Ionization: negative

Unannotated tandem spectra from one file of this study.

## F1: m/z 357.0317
#m/z	abundance
124.0153	154
167.0212	1000

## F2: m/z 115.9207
#m/z	abundance
99.9258	1000
115.9207	423

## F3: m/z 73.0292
#m/z	abundance
58.9251	10
63.0869	23
66.4634	11
70.2454	61
70.6687	109
73.0292	1000

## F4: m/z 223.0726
#m/z	abundance
70.0223	300
83.9309	372
86.9524	77
99.9257	1000
127.8702	49
199.0930	45
208.2141	46

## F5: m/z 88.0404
#m/z	abundance
60.9927	258
61.9325	204
88.0400	1000

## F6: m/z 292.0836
#m/z	abundance
62.0478	329
70.0011	412
110.0247	392
175.1446	320
232.9339	296
246.0779	1000

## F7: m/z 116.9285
#m/z	abundance
69.9804	40
88.9913	25
99.9259	450
101.9240	35
104.9864	158
116.9286	1000

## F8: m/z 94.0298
#m/z	abundance
50.5196	465
51.8670	535
70.7849	1000
72.7880	613
83.8258	500

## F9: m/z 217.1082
#m/z	abundance
56.9844	82
70.0118	83
70.0226	217
70.0288	103
104.1387	76
127.8701	643
130.9107	73
187.0972	82
217.1085	1000

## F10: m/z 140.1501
#m/z	abundance
70.1978	1000
140.1500	647

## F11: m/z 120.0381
#m/z	abundance
54.0914	130
54.6218	143
55.4438	144
58.8239	161
70.3949	741
70.4149	553
71.4632	231
76.0480	1000
87.8515	135
96.3791	150
97.1213	137

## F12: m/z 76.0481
#m/z	abundance
58.0373	243
59.1132	43
64.0735	41
69.6767	38
70.2295	235
71.7420	45
76.0482	1000

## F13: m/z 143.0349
#m/z	abundance
52.5423	131
59.5488	134
69.8577	1000
71.7557	253
82.5129	128
84.1083	139
88.6565	139
114.9514	136

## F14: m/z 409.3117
#m/z	abundance
69.8365	32
70.9805	14
353.2494	24
409.3123	1000

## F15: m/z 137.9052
#m/z	abundance
93.9743	94
94.9167	210
98.1059	90
108.0216	447
137.9054	1000

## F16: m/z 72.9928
#m/z	abundance
61.4474	324
66.0374	396
70.0249	1000

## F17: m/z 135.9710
#m/z	abundance
64.0201	7
68.9800	8
70.9582	37
73.8965	7
73.9050	9
80.9650	203
92.9199	36
93.0339	9
94.0917	9
99.0126	8
99.9108	8
105.9604	45
112.9227	8
112.9863	9
118.9474	8
122.9895	8
135.9709	1000

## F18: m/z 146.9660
#m/z	abundance
58.9586	183
61.9881	1000
87.9254	39
102.9491	176

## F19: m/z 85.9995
#m/z	abundance
51.1970	23
51.6052	20
62.7619	24
66.2944	24
69.9625	115
71.7546	31
73.6514	21
78.5517	25
80.2799	21
83.1503	21
85.9996	1000

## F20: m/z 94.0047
#m/z	abundance
64.0065	1000
68.9587	121
69.9443	63
70.0029	82
94.0046	770

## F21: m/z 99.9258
#m/z	abundance
69.9628	11
83.9308	35
99.9259	1000

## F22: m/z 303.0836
#m/z	abundance
61.9410	794
75.9636	692
124.9764	760
225.8589	655
285.0706	1000

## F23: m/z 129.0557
#m/z	abundance
50.1336	87
70.0496	1000
74.0394	89
74.6333	87
86.3531	82
97.5149	70
103.6676	67

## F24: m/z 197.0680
#m/z	abundance
78.9589	47
96.9611	242
97.0404	54
112.9562	90
140.9512	175
141.9503	98
152.9052	34
160.8420	370
162.8391	1000
197.0681	367

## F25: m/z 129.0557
#m/z	abundance
53.4819	225
55.2597	219
59.7506	195
66.6696	224
70.0476	1000
71.0147	198
71.6719	226
71.7518	263
74.7176	200
115.3934	199

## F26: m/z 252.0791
#m/z	abundance
72.0087	34
111.0754	31
123.0750	109
167.0650	163
184.0916	1000
206.0737	159

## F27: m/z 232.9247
#m/z	abundance
214.9143	1000
232.9249	628

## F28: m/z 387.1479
#m/z	abundance
72.0087	54
119.0507	49
123.0754	44
163.0400	217
167.0648	152
180.0666	1000
184.0917	822
202.0488	225
206.0738	258
335.7464	33
347.7777	33
387.1464	298

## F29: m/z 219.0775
#m/z	abundance
71.7425	62
81.3212	38
126.2637	34
157.0770	1000
158.9605	36
181.7047	43
219.0769	44

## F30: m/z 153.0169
#m/z	abundance
79.9571	36
87.0457	185
91.0652	31
96.9601	1000
112.9559	284

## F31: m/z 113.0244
#m/z	abundance
63.1343	97
67.4978	106
69.0341	467
69.2375	1000
69.6180	833
80.2027	87
89.1820	90
95.0740	98
96.4868	98

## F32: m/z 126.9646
#m/z	abundance
70.0364	1000
70.0676	943
89.9888	151

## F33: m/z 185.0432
#m/z	abundance
69.9722	338
71.0496	109
77.0426	53
105.9521	48
117.0557	1000
135.8345	51
140.8995	72
156.8949	57

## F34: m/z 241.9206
#m/z	abundance
125.8732	1000
157.8631	78

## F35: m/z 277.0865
#m/z	abundance
57.2792	449
60.8595	439
61.7238	430
67.4971	445
71.1470	403
71.7474	876
72.5136	403
128.0352	1000
134.1975	403
185.8581	423
240.1039	452

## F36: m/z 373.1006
#m/z	abundance
69.0500	1000
108.0655	34
125.0469	397
132.0303	40
162.8383	32
347.1231	30
373.0993	191

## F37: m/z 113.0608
#m/z	abundance
70.2685	1000
88.9901	176
92.6787	174

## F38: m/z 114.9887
#m/z	abundance
70.9987	105
86.9939	207
99.9258	203
102.9888	1000

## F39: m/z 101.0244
#m/z	abundance
57.0341	1000
69.8309	630
75.4188	117
97.1445	128

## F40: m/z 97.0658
#m/z	abundance
69.4352	46
78.9589	1000
